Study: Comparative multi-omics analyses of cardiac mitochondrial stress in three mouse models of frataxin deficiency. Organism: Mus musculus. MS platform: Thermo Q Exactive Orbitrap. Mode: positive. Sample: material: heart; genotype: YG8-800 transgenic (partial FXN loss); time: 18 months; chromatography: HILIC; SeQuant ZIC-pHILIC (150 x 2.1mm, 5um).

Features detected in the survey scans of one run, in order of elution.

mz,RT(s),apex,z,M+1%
435.160,681,2.9e4,-,-
137.046,681,2.5e4,-,-
179.048,683,4.2e5,-,-
326.108,683,3.1e5,1,15
262.150,683,1.4e5,-,-
458.181,683,8.5e4,-,-
245.059,683,6.0e4,-,-
984.217,683,5.4e4,-,-
253.081,683,5.3e4,-,-
173.091,683,3.7e4,-,-
227.102,683,3.6e4,-,-
147.055,683,2.6e4,-,-
191.110,683,2.5e4,-,-
291.064,684,1.2e5,-,-
513.138,684,1.1e5,-,-
77.021,684,9.5e4,-,-
162.022,684,9.4e4,-,-
962.235,684,7.4e4,-,-
289.161,684,6.3e4,-,-
283.041,684,4.9e4,-,-
158.081,684,4.9e4,-,-
159.099,684,4.4e4,-,-
637.156,685,3.7e5,1,26
172.071,685,2.0e5,-,-
290.087,685,1.2e5,-,-
332.077,685,1.0e5,-,-
177.088,685,5.4e4,-,-
345.140,685,4.5e4,-,-
303.177,685,4.2e4,-,-
126.102,685,4.1e4,-,-
169.097,685,3.9e4,-,-
760.218,685,3.7e4,-,-
386.068,685,3.6e4,-,-
131.118,685,3.4e4,-,-
95.060,686,4.1e5,-,-
677.135,686,2.8e5,1,27
180.105,686,2.0e5,-,-
175.071,686,1.1e5,-,-
89.071,686,9.1e4,-,-
284.099,686,8.0e4,-,-
105.074,686,7.2e4,-,-
248.090,686,6.9e4,-,-
659.137,686,6.2e4,-,-
471.181,686,5.8e4,-,-
146.165,686,4.9e4,-,-
358.073,686,4.4e4,-,-
102.128,686,4.3e4,-,-
222.055,686,4.0e4,-,-
235.093,686,3.9e4,-,-
125.090,686,3.3e4,-,-
306.075,687,2.7e5,-,-
233.149,687,2.6e5,-,-
137.059,687,2.0e5,-,-
130.044,687,1.6e5,-,-
275.171,687,1.3e5,-,-
250.093,687,1.1e5,-,-
541.161,687,1.0e5,-,-
699.116,687,9.1e4,-,-
323.101,687,8.1e4,-,-
473.161,687,8.0e4,-,-
401.150,687,6.4e4,-,-
340.027,687,5.0e4,-,-
279.093,687,4.5e4,-,-
333.086,687,3.8e4,-,-
190.049,687,3.0e4,-,-
352.054,689,2.8e5,-,-
345.070,689,2.1e5,-,-
340.080,689,9.6e4,-,-
177.033,689,8.3e4,-,-
213.159,689,6.5e4,-,-
469.070,689,2.6e4,-,-
335.063,690,2.4e5,1,10
234.144,690,1.8e5,-,-
261.155,690,1.5e5,-,-
180.086,690,1.1e5,-,-
282.118,690,1.1e5,-,-
666.131,690,1.0e5,-,-
594.399,690,7.9e4,-,-
345.105,690,5.6e4,-,-
167.081,690,5.5e4,-,-
425.043,691,2.7e5,-,-
392.033,691,2.2e5,-,-
317.082,691,2.0e5,1,14
249.107,691,1.3e5,-,-
345.083,691,1.2e5,-,-
110.071,691,1.2e5,-,-
361.058,691,1.1e5,-,-
168.069,691,8.7e4,-,-
157.133,691,6.9e4,-,-
529.172,691,3.3e4,-,-
90.055,692,4.3e5,-,-
172.060,692,2.8e5,-,-
226.037,692,2.0e5,-,-
131.047,692,1.6e5,-,-
138.074,692,1.3e5,-,-
148.498,692,1.1e5,-,-
298.096,692,9.9e4,-,-
85.028,692,9.5e4,-,-
488.106,692,8.1e4,-,-
309.165,692,7.9e4,-,-
374.036,692,7.5e4,-,-
758.220,692,6.9e4,-,-
217.154,692,6.5e4,-,-
386.191,692,4.1e4,-,-
96.064,692,3.4e4,-,-
377.120,692,3.4e4,-,-
123.057,692,3.1e4,-,-
333.060,692,2.8e4,-,-
170.042,693,4.3e5,-,-
359.147,693,3.7e5,-,-
152.037,693,2.2e5,-,-
189.087,693,1.9e5,-,-
246.109,693,1.8e5,-,-
310.056,693,1.1e5,-,-
213.094,693,9.9e4,-,-
539.087,693,8.0e4,-,-
152.070,693,8.0e4,-,-
80.049,693,7.7e4,-,-
142.032,693,6.6e4,-,-
318.176,693,3.7e4,-,-
220.025,694,2.5e5,-,-
652.229,694,2.3e5,1,34
250.050,694,2.1e5,-,-
435.127,694,1.5e5,-,-
466.124,694,1.4e5,-,-
364.064,694,1.1e5,-,-
317.095,694,1.1e5,-,-
228.232,694,9.9e4,-,-
138.066,694,9.4e4,-,-
168.123,694,8.6e4,-,-
125.107,694,8.3e4,-,-
448.028,694,7.4e4,-,-
208.063,694,7.1e4,-,-
132.066,694,6.2e4,-,-
103.062,694,6.1e4,-,-
251.185,694,6.0e4,-,-
240.096,694,5.6e4,-,-
206.152,696,4.4e5,2,23
345.095,696,2.8e5,-,-
274.103,696,1.1e5,-,-
339.077,696,1.0e5,-,-
242.006,696,9.7e4,-,-
246.119,696,7.7e4,-,-
72.081,696,7.1e4,-,-
309.058,696,7.1e4,-,-
213.123,696,6.6e4,-,-
339.064,696,5.6e4,-,-
296.050,697,1.2e5,-,-
170.092,697,1.2e5,-,-
186.034,697,8.5e4,-,-
89.071,697,7.5e4,-,-
306.129,697,6.8e4,-,-
194.048,697,5.9e4,-,-
186.185,697,5.5e4,-,-
159.100,697,4.3e4,-,-
637.231,697,3.8e4,-,-
178.122,698,3.6e4,-,-
146.165,698,2.8e4,-,-
274.068,699,3.1e5,-,-
288.118,699,8.9e4,-,-
319.119,699,6.9e4,-,-
98.060,699,3.7e4,-,-
403.254,699,3.7e4,-,-
184.090,699,3.5e4,-,-
131.118,699,3.3e4,-,-
70.065,699,2.6e4,-,-
144.065,701,2.8e5,-,-
442.185,701,2.5e5,1,20
790.103,701,1.5e5,-,-
262.150,701,1.1e5,-,-
559.095,701,9.1e4,-,-
436.139,701,4.8e4,-,-
201.086,701,4.2e4,-,-
108.055,701,3.1e4,-,-
85.345,701,3.0e4,-,-
106.050,701,2.7e4,-,-
511.096,702,3.4e5,1,14
204.134,702,1.8e5,-,-
212.091,702,1.2e5,-,-
117.066,702,9.0e4,-,-
348.061,702,6.5e4,-,-
136.067,702,5.6e4,-,-
812.084,702,4.9e4,-,-
836.175,702,3.6e4,-,-
212.081,702,3.3e4,-,-
685.202,702,2.9e4,-,-
358.163,702,2.7e4,-,-
254.069,703,6.3e4,-,-
169.986,703,3.6e4,-,-
178.008,704,4.2e5,-,-
285.119,704,1.4e5,-,-
271.103,704,1.3e5,-,-
291.069,704,5.9e4,-,-
148.004,704,5.6e4,-,-
791.106,704,4.4e4,-,-
431.072,704,3.5e4,-,-
311.033,704,3.3e4,-,-
153.077,704,3.0e4,-,-
318.129,704,2.9e4,-,-
225.196,704,2.8e4,-,-
94.052,704,2.8e4,-,-
193.982,704,2.6e4,-,-
157.061,706,2.4e5,-,-
74.024,706,1.9e5,-,-
131.081,706,5.8e4,-,-
273.119,706,5.8e4,-,-
281.099,706,5.7e4,-,-
106.086,706,5.3e4,-,-
270.148,706,5.3e4,-,-
759.221,706,5.0e4,-,-
289.051,706,4.7e4,-,-
126.074,706,3.5e4,-,-
159.113,706,3.2e4,-,-
113.090,706,2.7e4,-,-
331.002,706,2.5e4,-,-
318.202,707,1.3e5,1,19
175.071,707,1.1e5,-,-
637.135,707,1.1e5,1,23
156.026,707,7.3e4,-,-
267.082,707,5.3e4,-,-
135.042,707,4.4e4,-,-
133.061,707,3.1e4,-,-
198.168,707,2.9e4,-,-
638.213,708,1.4e5,1,27
322.070,708,9.9e4,-,-
262.139,708,6.6e4,-,-
218.124,708,5.0e4,-,-
333.028,708,4.9e4,-,-
291.040,708,4.6e4,-,-
328.124,708,4.3e4,-,-
115.050,708,4.3e4,-,-
311.983,708,4.2e4,-,-
290.000,708,3.6e4,-,-
333.086,708,3.6e4,-,-
233.077,708,2.8e4,-,-
344.052,708,2.8e4,-,-
543.131,708,2.7e4,-,-
504.025,708,2.7e4,-,-
282.083,708,2.6e4,-,-
527.158,709,3.7e5,1,21
247.129,709,1.4e5,-,-
219.097,709,1.3e5,-,-
306.093,709,9.2e4,-,-
156.963,709,8.2e4,-,-
233.160,709,3.9e4,-,-
561.156,709,3.8e4,-,-
298.100,709,3.4e4,-,-
556.158,709,3.0e4,-,-
431.008,709,2.7e4,-,-
738.245,709,2.6e4,-,-
522.202,711,3.0e5,1,21
408.089,711,1.6e5,-,-
275.134,711,1.3e5,-,-
249.108,711,8.3e4,-,-
190.071,711,6.1e4,-,-
378.079,711,3.5e4,-,-
319.161,711,3.4e4,-,-
160.075,712,2.8e5,-,-
297.034,712,2.2e5,-,-
260.196,712,1.9e5,-,-
190.118,712,1.9e5,-,-
227.031,712,1.4e5,-,-
132.071,712,1.3e5,-,-
267.023,712,7.0e4,-,-
132.083,712,4.1e4,-,-
255.058,712,4.1e4,-,-
129.054,712,3.6e4,-,-
244.058,712,3.4e4,-,-
644.097,712,3.3e4,-,-
173.092,712,3.3e4,-,-
83.063,712,2.9e4,-,-
305.145,712,2.7e4,-,-
132.081,713,8.7e4,-,-
199.043,713,8.3e4,-,-
204.086,713,7.8e4,-,-
113.000,713,5.7e4,-,-
271.045,713,4.8e4,-,-
332.156,713,3.3e4,-,-
222.055,713,3.0e4,-,-
393.297,713,3.0e4,-,-
256.092,714,2.1e5,-,-
205.082,714,1.8e5,-,-
151.086,714,1.7e5,-,-
144.102,714,1.5e5,-,-
276.155,714,1.4e5,-,-
177.102,714,1.3e5,-,-
319.016,714,7.8e4,-,-
212.053,714,4.5e4,-,-
177.087,714,3.5e4,-,-
289.161,714,3.3e4,-,-
247.140,716,2.5e5,1,11
167.092,716,1.0e5,-,-
205.118,716,7.2e4,-,-
261.120,716,6.1e4,-,-
128.953,716,4.5e4,-,-
405.199,716,4.1e4,-,-
315.158,716,3.9e4,-,-
447.066,716,2.8e4,-,-
470.143,717,2.0e5,1,19
290.145,717,1.5e5,-,-
542.067,717,8.9e4,-,-
187.107,717,6.1e4,-,-
332.094,717,5.7e4,-,-
284.085,717,4.6e4,-,-
181.083,717,3.8e4,-,-
345.249,717,3.8e4,-,-
469.047,717,3.5e4,-,-
170.081,717,3.2e4,-,-
130.097,717,2.9e4,-,-
186.087,717,2.8e4,-,-
216.984,718,1.9e5,-,-
335.134,718,7.9e4,-,-
304.161,718,5.3e4,-,-
232.036,718,4.0e4,-,-
610.183,718,2.5e4,-,-
280.102,719,8.2e4,-,-
262.092,719,3.5e4,-,-
443.058,719,3.4e4,-,-
232.958,719,2.6e4,-,-
388.998,721,1.3e5,-,-
326.101,721,8.3e4,-,-
190.097,721,8.3e4,-,-
165.066,721,4.7e4,-,-
272.980,721,4.6e4,-,-
358.003,721,3.8e4,-,-
541.145,721,3.0e4,-,-
98.060,721,2.5e4,-,-
190.107,722,3.6e5,-,-
252.072,722,1.4e5,-,-
406.090,722,7.3e4,-,-
274.092,722,6.1e4,-,-
82.048,722,6.0e4,-,-
268.102,722,5.8e4,-,-
530.017,722,4.7e4,-,-
421.076,722,4.0e4,-,-
426.983,722,3.0e4,-,-
234.097,722,2.6e4,-,-
172.097,722,2.6e4,-,-
319.124,722,2.5e4,-,-
262.103,723,4.0e5,1,11
260.053,723,1.8e5,-,-
146.980,723,1.7e5,-,-
164.008,723,1.2e5,-,-
353.113,723,7.6e4,-,-
527.075,723,5.8e4,-,-
302.063,723,5.7e4,-,-
205.035,723,5.2e4,-,-
277.139,723,4.2e4,-,-
368.992,723,3.5e4,-,-
477.040,723,3.2e4,-,-
374.006,723,3.0e4,-,-
283.045,724,2.0e5,-,-
336.021,724,2.0e5,-,-
508.035,724,1.4e5,-,-
561.012,724,1.1e5,-,-
539.030,724,1.1e5,-,-
173.012,724,8.3e4,-,-
380.111,724,7.3e4,-,-
455.058,724,4.9e4,-,-
173.011,724,4.8e4,-,-
264.072,724,4.1e4,-,-
419.107,724,3.9e4,-,-
356.086,724,3.5e4,-,-
176.066,724,3.4e4,-,-
680.048,724,3.2e4,-,-
153.102,724,2.5e4,-,-
242.078,726,3.8e5,1,9
470.047,726,1.8e5,1,15
486.053,726,1.6e5,-,-
517.048,726,1.4e5,-,-
132.072,726,1.3e5,-,-
320.073,726,1.1e5,-,-
308.076,726,9.3e4,-,-
155.010,726,6.5e4,-,-
327.023,726,6.3e4,-,-
163.116,726,5.1e4,-,-
306.058,726,4.8e4,-,-
298.035,726,4.2e4,-,-
176.961,726,3.7e4,-,-
282.034,726,3.1e4,-,-
231.134,726,2.9e4,-,-
248.031,726,2.6e4,-,-
214.047,727,4.2e5,-,-
250.998,727,1.3e5,-,-
276.084,727,1.1e5,-,-
353.020,727,8.6e4,-,-
116.011,727,8.3e4,-,-
509.998,727,8.3e4,-,-
368.980,727,7.6e4,-,-
247.048,727,5.9e4,-,-
156.065,727,5.6e4,-,-
327.044,727,4.9e4,-,-
400.243,727,4.9e4,-,-
210.977,727,4.8e4,-,-
231.026,727,4.7e4,-,-
411.152,727,4.4e4,-,-
540.991,727,3.8e4,-,-
361.065,727,3.5e4,-,-
322.025,727,3.4e4,-,-
118.065,727,2.8e4,-,-
